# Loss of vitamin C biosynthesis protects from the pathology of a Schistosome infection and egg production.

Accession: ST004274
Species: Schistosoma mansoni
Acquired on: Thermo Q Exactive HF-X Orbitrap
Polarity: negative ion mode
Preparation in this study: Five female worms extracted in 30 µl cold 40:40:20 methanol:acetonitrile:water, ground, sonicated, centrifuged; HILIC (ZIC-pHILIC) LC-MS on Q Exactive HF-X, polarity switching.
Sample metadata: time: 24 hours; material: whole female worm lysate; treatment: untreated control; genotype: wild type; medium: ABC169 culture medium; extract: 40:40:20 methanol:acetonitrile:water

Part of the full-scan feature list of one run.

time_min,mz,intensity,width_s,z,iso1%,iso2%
2.56,105.955,8.5e5,28,-,-,-
2.56,370.169,6.5e5,23,-,-,-
2.56,282.252,5.1e5,27,-,-,-
2.56,182.905,4.5e5,16,-,-,-
2.56,162.982,4.0e5,22,-,-,-
2.56,372.167,3.5e5,9,-,-,-
2.56,344.166,3.4e5,24,-,-,-
2.56,211.915,2.9e5,28,-,-,-
2.56,96.977,2.8e5,18,-,-,-
2.56,239.140,2.4e5,14,-,-,-
2.56,179.035,1.8e5,19,-,-,-
2.56,125.035,1.7e5,15,-,-,-
2.56,225.080,1.6e5,9,-,-,-
2.58,99.009,3.1e6,14,-,-,-
2.58,149.945,3.1e6,45,-,-,-
2.58,130.931,2.6e6,29,-,-,-
2.58,205.867,2.4e6,29,-,-,-
2.58,116.928,1.9e6,9,-,-,-
2.58,188.986,1.9e6,14,-,-,-
2.58,312.172,1.2e6,52,-,-,-
2.58,265.148,1.2e6,34,-,-,-
2.58,132.929,1.0e6,28,-,-,-
2.58,171.055,9.2e5,7,-,-,-
2.58,182.915,8.1e5,28,-,-,-
2.58,249.981,7.4e5,17,-,-,-
2.58,115.933,6.7e5,20,-,-,-
2.58,116.958,6.2e5,8,-,-,-
2.58,151.902,5.2e5,25,-,-,-
2.58,153.900,5.1e5,18,-,-,-
2.58,255.311,4.3e5,9,-,-,-
2.58,135.042,4.1e5,10,-,-,-
2.58,264.881,4.1e5,9,-,-,-
2.58,285.207,3.9e5,16,-,-,-
2.58,819.595,3.8e5,27,-,-,-
2.58,400.198,3.3e5,26,-,-,-
2.58,262.882,3.0e5,20,-,-,-
2.58,227.165,2.9e5,41,-,-,-
2.58,183.013,2.4e5,28,-,-,-
2.58,794.571,2.3e5,23,-,-,-
2.58,119.037,1.9e5,12,-,-,-
2.58,120.923,1.8e5,10,-,-,-
2.58,175.061,1.5e5,12,-,-,-
2.58,77.888,1.4e5,7,-,-,-
2.60,207.012,3.3e6,45,-,-,-
2.60,203.869,3.0e6,25,-,-,-
2.60,99.045,1.8e6,36,-,-,-
2.60,259.109,1.6e6,17,1,17,-
2.60,255.226,4.9e5,14,-,-,-
2.60,112.999,3.7e5,53,-,-,-
2.60,246.024,3.4e5,18,-,-,-
2.60,244.965,3.0e5,16,-,-,-
2.60,816.576,2.6e5,26,-,-,-
2.60,896.636,1.7e5,5,-,-,-
2.62,116.911,7.7e5,11,-,-,-
2.62,207.865,5.9e5,10,-,-,-
2.62,158.912,1.9e5,42,-,-,-
2.62,220.147,1.5e5,15,-,-,-
2.64,112.985,1.4e6,22,-,-,-
2.64,151.040,1.1e6,8,-,-,-
2.64,117.938,8.8e5,28,-,-,-
2.64,129.094,7.6e5,15,-,-,-
2.64,245.032,6.8e5,12,-,-,-
2.64,215.165,6.0e5,17,-,-,-
2.64,277.123,5.7e5,9,-,-,-
2.64,759.566,3.9e5,6,-,-,-
2.64,209.095,3.9e5,7,-,-,-
2.64,397.307,3.8e5,5,-,-,-
2.64,173.045,2.9e5,27,-,-,-
2.64,273.044,2.5e5,7,-,-,-
2.64,144.992,2.2e5,42,-,-,-
2.66,185.118,1.6e6,14,-,-,-
2.66,282.208,1.5e6,7,-,-,-
2.66,238.109,1.4e6,9,-,-,-
2.66,213.964,1.4e6,11,-,-,-
2.66,196.011,1.3e6,10,-,-,-
2.66,309.171,1.3e6,25,-,-,-
2.66,327.181,1.1e6,10,-,-,-
2.66,221.082,1.0e6,9,-,-,-
2.66,227.129,8.8e5,10,-,-,-
2.66,177.092,7.7e5,6,-,-,-
2.66,279.233,6.0e5,25,-,-,-
2.66,325.166,5.2e5,12,-,-,-
2.66,296.100,5.0e5,5,-,-,-
2.66,241.145,4.6e5,22,-,-,-
2.66,88.004,4.4e5,53,-,-,-
2.66,308.187,4.1e5,15,-,-,-
2.66,229.108,4.1e5,6,-,-,-
2.66,229.145,4.1e5,7,-,-,-
2.66,223.978,3.4e5,25,-,-,-
2.66,147.949,3.0e5,26,-,-,-
2.68,283.119,2.7e6,7,-,-,-
2.68,215.093,1.6e6,6,-,-,-
2.68,159.103,1.2e6,8,-,-,-
2.68,141.092,1.1e6,14,-,-,-
2.68,201.113,1.1e6,8,-,-,-
2.68,343.140,9.1e5,7,-,-,-
2.68,204.124,8.0e5,7,-,-,-
2.68,136.000,7.1e5,7,-,-,-
2.68,155.071,6.1e5,6,-,-,-
2.68,218.049,5.8e5,5,-,-,-
